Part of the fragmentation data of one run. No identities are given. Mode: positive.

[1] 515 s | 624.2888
mz,intensity
545.2544,100
622.0283,71
605.2747,70
546.2567,40
573.2497,35
624.2885,32
606.2783,30
574.2515,11
547.2642,10
540.0052,9
607.2842,9
535.2715,7
564.2719,6
591.2599,5

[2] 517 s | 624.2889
mz,intensity
545.2553,100
605.2762,68
622.0285,61
546.2581,39
573.2507,32
624.2896,29
606.2797,27
574.2533,13
547.2654,12
607.2865,11
540.0079,9
564.2731,7
459.2200,6
535.2703,5

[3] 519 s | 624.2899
mz,intensity
622.0274,100
545.2546,57
605.2749,39
546.2568,22
573.2504,21
624.2892,16
606.2781,15
540.0045,14
547.2609,8
574.2534,7
477.9866,5
607.2852,5
558.0164,4
591.2587,4

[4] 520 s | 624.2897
mz,intensity
622.0276,100
545.2546,32
605.2752,20
540.0048,13
546.2578,11
624.2899,10
573.2490,10
606.2770,8
477.9874,5
574.2524,5
547.2650,4
475.9919,4
393.9690,3
558.0096,3

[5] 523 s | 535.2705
mz,intensity
535.2707,100
476.2578,4
463.2870,3
507.2758,3
508.2748,1
477.2609,1
520.2477,1
447.2219,1
506.2338,1
509.2884,1
464.2895,1
462.2408,1
492.2505,1
448.2608,1

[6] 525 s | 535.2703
mz,intensity
535.2700,100
476.2588,4
463.2864,3
507.2753,3
477.2613,2
508.2756,1
447.2188,1
509.2923,1
464.2897,1
462.2415,1
520.2488,1
506.2341,1
449.2332,1
448.2607,1

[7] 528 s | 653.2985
mz,intensity
566.2879,100
653.2933,54
567.2928,46
479.2407,17
551.2676,13
593.2744,13
565.2785,12
311.2234,11
621.2787,11
568.2899,10
561.2477,9
650.5259,8
622.2698,7
562.2555,7

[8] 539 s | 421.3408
mz,intensity
421.3377,100
109.1019,63
175.1486,58
107.0836,54
133.1007,48
237.1123,47
121.1019,46
95.0847,44
203.1792,44
135.1183,43
147.1175,39
187.1433,39
119.0838,37
419.4388,37

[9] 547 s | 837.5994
mz,intensity
837.6001,100
835.5848,35
393.2958,5
465.3720,4
467.3786,3
237.1103,2
463.3580,2
471.2389,2
471.3435,2
835.4758,2
464.3663,2
123.0422,1
325.1623,1
369.1832,1

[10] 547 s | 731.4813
mz,intensity
731.4818,100
393.2982,34
504.3291,15
618.3990,11
394.3010,10
713.4704,5
505.3365,4
619.4044,4
645.4092,4
729.5285,3
237.1128,3
395.3048,2
209.0774,2
197.0779,2

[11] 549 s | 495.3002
mz,intensity
495.2989,100
237.1084,14
123.0422,10
466.2394,7
295.1554,7
465.2350,6
181.0841,6
197.0795,6
193.0825,6
235.1324,6
438.2442,5
325.1581,5
209.0786,5
493.2539,5

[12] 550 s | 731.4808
mz,intensity
731.4810,100
393.2994,25
504.3304,16
618.3993,12
394.2975,6
713.4804,5
619.4001,5
505.3387,5
123.0413,4
729.5499,3
311.1418,3
197.0813,3
714.4750,3
181.0843,2

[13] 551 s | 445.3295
mz,intensity
282.2788,100
445.3288,45
443.3591,9
235.1301,5
237.1113,5
165.0929,4
123.0413,4
181.0870,4
283.2784,4
203.1058,3
121.1019,3
443.2300,3
135.1173,2
147.1146,2

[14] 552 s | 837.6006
mz,intensity
837.6017,100
835.5831,28
834.5760,4
465.3647,2
197.0770,2
123.0392,2
181.0795,2
179.1056,1
393.2896,1
351.1743,1
237.1119,1
833.5678,1
211.0966,1
251.1264,1

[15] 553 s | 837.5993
mz,intensity
837.5988,100
835.5779,24
834.5775,3
123.0417,2
237.1121,2
485.3668,2
383.1668,2
197.0804,1
833.5601,1
819.5916,1
181.0821,1
193.0846,1
393.2906,1
475.3943,1

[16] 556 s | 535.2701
mz,intensity
535.2700,100
476.2581,4
507.2740,3
463.2827,2
508.2801,2
447.2198,1
520.2484,1
506.2338,1
464.2885,1
509.2867,1
477.2608,1
123.0413,1
507.2291,1
251.1246,1

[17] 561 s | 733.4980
mz,intensity
733.4956,100
506.3450,15
620.4117,9
731.4816,6
715.4866,4
237.1093,4
137.0573,3
485.3609,3
507.3469,3
647.4280,3
730.5326,3
621.4212,2
193.0792,2
251.1204,2

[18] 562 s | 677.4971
mz,intensity
677.4947,100
675.5300,16
538.5172,11
494.4912,9
536.5023,6
536.5397,5
495.4994,4
537.5044,3
512.5009,2
674.5142,2
284.2977,2
123.0393,2
534.5267,2
338.3430,2

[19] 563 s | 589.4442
mz,intensity
589.4440,100
587.5469,12
587.4430,7
123.0395,3
333.2891,3
587.3152,2
311.1470,2
334.2774,2
323.1475,2
181.0837,2
223.0938,1
251.1233,1
137.0591,1
109.1023,1

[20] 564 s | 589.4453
mz,intensity
589.4438,100
587.5473,15
587.4491,3
333.2840,3
334.2737,2
123.0418,2
181.0836,2
586.5319,2
237.1053,2
251.1241,2
463.2949,2
137.0579,2
337.1623,2
587.3054,1

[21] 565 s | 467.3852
mz,intensity
467.3853,100
237.1101,26
465.3681,25
123.0417,16
465.2432,15
211.0959,12
209.0778,12
295.1489,11
235.1334,11
183.0625,11
223.0919,10
193.0825,10
195.1009,10
179.0686,10

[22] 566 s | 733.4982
mz,intensity
733.4967,100
506.3471,13
620.4148,9
621.4180,4
715.4911,3
647.4335,3
731.4403,3
731.4878,3
137.0575,3
550.5228,3
507.3476,3
209.0786,2
551.5200,2
250.1411,2

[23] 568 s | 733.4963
mz,intensity
733.4975,100
731.4185,18
506.3470,11
550.5208,11
620.4120,10
621.4164,6
731.5183,5
568.5287,5
551.5225,5
296.2953,5
731.4903,5
197.0773,4
123.0419,4
264.2680,4

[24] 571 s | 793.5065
mz,intensity
793.5062,100
481.2812,3
681.3803,2
791.5310,1
519.2935,1
682.3922,1
535.3239,1
790.5475,1
137.0578,1
313.2395,1
123.0404,1
237.1104,1
197.0800,1
195.0999,1

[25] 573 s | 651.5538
mz,intensity
651.5538,100
367.2826,42
649.5367,23
368.2862,9
365.2640,6
648.5135,4
277.2164,3
123.0423,3
184.0748,2
351.1768,2
237.1101,2
311.2224,2
295.1487,2
366.2699,2

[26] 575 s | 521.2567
mz,intensity
521.2542,100
519.4382,7
462.2432,6
493.2572,5
519.4062,5
449.2734,5
237.1106,5
260.2368,5
123.0435,4
251.1294,4
195.0993,4
519.2647,4
519.3344,4
518.4639,4

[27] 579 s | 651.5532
mz,intensity
649.5376,100
651.5530,96
367.2824,44
365.2675,22
648.5225,16
368.2867,10
366.2721,6
237.1106,2
311.2208,2
184.0726,2
508.5080,2
364.2545,2
363.2527,2
351.1800,2

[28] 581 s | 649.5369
mz,intensity
649.5379,100
647.5211,36
365.2668,27
367.2824,26
366.2708,5
363.2513,5
368.2870,5
619.5276,2
335.2561,2
123.0408,1
508.5107,1
311.2250,1
84.0810,1
364.2567,1

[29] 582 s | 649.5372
mz,intensity
649.5375,100
365.2664,37
367.2824,35
647.5231,33
366.2695,9
368.2873,7
363.2502,3
184.0739,2
335.2577,2
619.5223,2
84.0821,2
508.5050,1
369.2908,1
408.3310,1

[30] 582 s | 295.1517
mz,intensity
179.0674,100
237.1083,97
235.0928,36
123.0407,23
295.1508,19
195.0991,13
293.1338,12
181.0815,8
205.0816,8
235.1248,6
238.1066,6
137.0568,6
293.1725,5
163.0728,5

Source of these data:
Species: Ceratotherium simum simum
Mass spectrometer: maXis
Preparation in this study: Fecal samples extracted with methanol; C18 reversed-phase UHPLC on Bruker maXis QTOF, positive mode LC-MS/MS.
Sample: method: C18 UHPLC, Bruker maXis QTOF, positive mode; extract: methanol; material: feces
Dataset: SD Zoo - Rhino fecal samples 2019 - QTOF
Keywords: rhino, transition, fecal metabolome
